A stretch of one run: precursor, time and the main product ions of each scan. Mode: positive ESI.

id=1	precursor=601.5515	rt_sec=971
mz: 283.2472, int: 133
mz: 345.1444, int: 137
mz: 349.1575, int: 999
mz: 415.1650, int: 414
mz: 416.1956, int: 189
mz: 433.2338, int: 389
mz: 459.3283, int: 347
mz: 467.2174, int: 142
mz: 483.4750, int: 194
mz: 499.2673, int: 132
mz: 529.3710, int: 251
mz: 541.3212, int: 186
mz: 543.3204, int: 178
mz: 545.4349, int: 306
mz: 557.3242, int: 180
mz: 563.2227, int: 134
mz: 565.3257, int: 157
mz: 568.2587, int: 154
mz: 582.4333, int: 207
mz: 583.3612, int: 516
mz: 584.3396, int: 305
mz: 599.4113, int: 526

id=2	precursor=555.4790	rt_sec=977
mz: 237.0968, int: 41
mz: 273.1320, int: 43
mz: 313.1781, int: 44
mz: 327.1796, int: 72
mz: 371.1477, int: 105
mz: 461.3419, int: 288
mz: 462.3373, int: 60
mz: 511.3058, int: 36
mz: 519.3677, int: 999
mz: 520.3514, int: 312
mz: 521.3715, int: 55
mz: 536.3256, int: 32
mz: 537.3052, int: 103
mz: 539.2109, int: 41

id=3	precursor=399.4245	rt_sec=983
mz: 147.1093, int: 223
mz: 181.0843, int: 156
mz: 197.0917, int: 219
mz: 198.9346, int: 367
mz: 217.0692, int: 373
mz: 253.1123, int: 155
mz: 256.2930, int: 201
mz: 283.1331, int: 218
mz: 296.2561, int: 298
mz: 299.0543, int: 999
mz: 299.8396, int: 183
mz: 311.3488, int: 751
mz: 313.2195, int: 148
mz: 341.0794, int: 169
mz: 342.3017, int: 330
mz: 353.1478, int: 253
mz: 371.1007, int: 173
mz: 379.3417, int: 159
mz: 379.6582, int: 168
mz: 381.2532, int: 625
mz: 382.3833, int: 167
mz: 383.3548, int: 167

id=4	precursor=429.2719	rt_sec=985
mz: 147.0421, int: 77
mz: 161.1954, int: 45
mz: 166.9839, int: 44
mz: 188.9881, int: 42
mz: 255.0826, int: 36
mz: 259.7962, int: 44
mz: 260.7892, int: 37
mz: 261.0874, int: 39
mz: 267.0997, int: 39
mz: 283.0978, int: 41
mz: 301.1187, int: 59
mz: 309.2277, int: 268
mz: 311.2762, int: 999
mz: 324.3003, int: 43
mz: 371.2626, int: 180
mz: 372.2455, int: 42
mz: 391.1779, int: 36
mz: 393.2638, int: 46
mz: 409.2371, int: 70
mz: 411.3165, int: 44
mz: 412.0979, int: 41
mz: 427.3993, int: 46

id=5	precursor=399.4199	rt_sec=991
mz: 147.0802, int: 158
mz: 151.0915, int: 103
mz: 198.7726, int: 103
mz: 199.0310, int: 145
mz: 215.1099, int: 108
mz: 226.1154, int: 113
mz: 229.0692, int: 115
mz: 242.1174, int: 113
mz: 296.3066, int: 343
mz: 297.1993, int: 163
mz: 299.0733, int: 999
mz: 311.2669, int: 638
mz: 315.1164, int: 125
mz: 327.2179, int: 142
mz: 329.2180, int: 102
mz: 341.1517, int: 186
mz: 353.2668, int: 149
mz: 379.2437, int: 180
mz: 380.2618, int: 278
mz: 381.2351, int: 278
mz: 382.3067, int: 138
mz: 397.1904, int: 202

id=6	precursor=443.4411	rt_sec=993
mz: 217.1154, int: 190
mz: 229.2463, int: 220
mz: 245.1036, int: 165
mz: 261.0660, int: 999
mz: 262.0776, int: 177
mz: 271.0909, int: 234
mz: 275.1520, int: 168
mz: 306.7250, int: 269
mz: 315.1208, int: 206
mz: 316.2219, int: 202
mz: 331.0310, int: 232
mz: 374.1666, int: 169
mz: 382.2646, int: 178
mz: 385.2314, int: 638
mz: 397.2501, int: 181
mz: 398.2200, int: 171
mz: 399.1357, int: 229
mz: 401.2785, int: 277
mz: 423.2089, int: 296
mz: 425.3211, int: 433
mz: 426.3224, int: 207
mz: 427.1743, int: 217

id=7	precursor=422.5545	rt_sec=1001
mz: 134.1068, int: 528
mz: 135.1068, int: 32
mz: 148.1313, int: 124
mz: 195.0488, int: 57
mz: 296.1944, int: 103
mz: 321.0923, int: 86
mz: 322.2227, int: 72
mz: 323.2669, int: 37
mz: 336.2348, int: 999
mz: 337.2286, int: 486
mz: 338.3111, int: 38
mz: 350.2515, int: 104
mz: 351.2300, int: 51
mz: 377.2379, int: 138

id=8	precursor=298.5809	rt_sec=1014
mz: 180.0529, int: 310
mz: 251.0217, int: 321
mz: 252.9595, int: 119
mz: 255.2713, int: 225
mz: 270.1855, int: 999
mz: 282.2993, int: 34

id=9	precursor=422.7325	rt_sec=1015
mz: 134.1121, int: 83
mz: 148.1017, int: 104
mz: 296.2592, int: 37
mz: 321.1071, int: 35
mz: 322.2081, int: 78
mz: 336.2383, int: 999
mz: 337.2486, int: 297
mz: 338.3044, int: 44
mz: 350.3012, int: 99
mz: 351.2726, int: 58
mz: 352.2627, int: 34
mz: 364.3384, int: 30
mz: 377.2036, int: 36

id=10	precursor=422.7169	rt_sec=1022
mz: 134.0835, int: 48
mz: 148.1396, int: 95
mz: 162.1108, int: 33
mz: 195.0715, int: 63
mz: 321.0743, int: 44
mz: 322.2135, int: 110
mz: 323.2638, int: 53
mz: 336.2706, int: 999
mz: 337.2580, int: 264
mz: 338.2524, int: 38
mz: 350.2626, int: 129
mz: 351.2644, int: 75
mz: 377.2807, int: 100
mz: 378.2411, int: 41

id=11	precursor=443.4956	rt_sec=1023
mz: 191.0833, int: 310
mz: 217.1528, int: 306
mz: 228.1535, int: 326
mz: 261.0612, int: 872
mz: 269.2305, int: 461
mz: 271.0940, int: 410
mz: 311.2889, int: 480
mz: 329.6781, int: 465
mz: 345.2358, int: 382
mz: 357.1017, int: 872
mz: 363.1071, int: 358
mz: 367.3906, int: 360
mz: 385.2428, int: 999
mz: 397.3639, int: 404
mz: 401.1198, int: 393
mz: 423.3509, int: 343
mz: 424.4728, int: 363
mz: 425.1489, int: 287
mz: 426.1517, int: 420
mz: 427.2157, int: 882
mz: 435.3216, int: 400
mz: 441.3044, int: 416

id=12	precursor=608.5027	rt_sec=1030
mz: 268.8123, int: 134
mz: 348.2088, int: 162
mz: 354.3201, int: 210
mz: 355.0008, int: 777
mz: 391.2261, int: 158
mz: 433.2529, int: 171
mz: 444.0546, int: 174
mz: 463.1562, int: 191
mz: 467.2469, int: 315
mz: 468.1866, int: 157
mz: 476.3036, int: 136
mz: 477.2445, int: 133
mz: 495.3204, int: 174
mz: 513.8990, int: 147
mz: 563.4140, int: 196
mz: 580.2474, int: 999
mz: 580.3940, int: 169
mz: 581.3543, int: 172
mz: 589.2274, int: 225
mz: 589.4367, int: 153
mz: 590.4613, int: 209
mz: 606.3105, int: 210

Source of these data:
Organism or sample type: Fungi
Acquired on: amaZon X
Preparation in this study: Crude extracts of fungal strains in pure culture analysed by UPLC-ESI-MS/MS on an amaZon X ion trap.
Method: UPLC-ESI-MS/MS, amaZon X
Material: crude extract of pure fungal culture
Setting: root endosphere isolate
Dataset: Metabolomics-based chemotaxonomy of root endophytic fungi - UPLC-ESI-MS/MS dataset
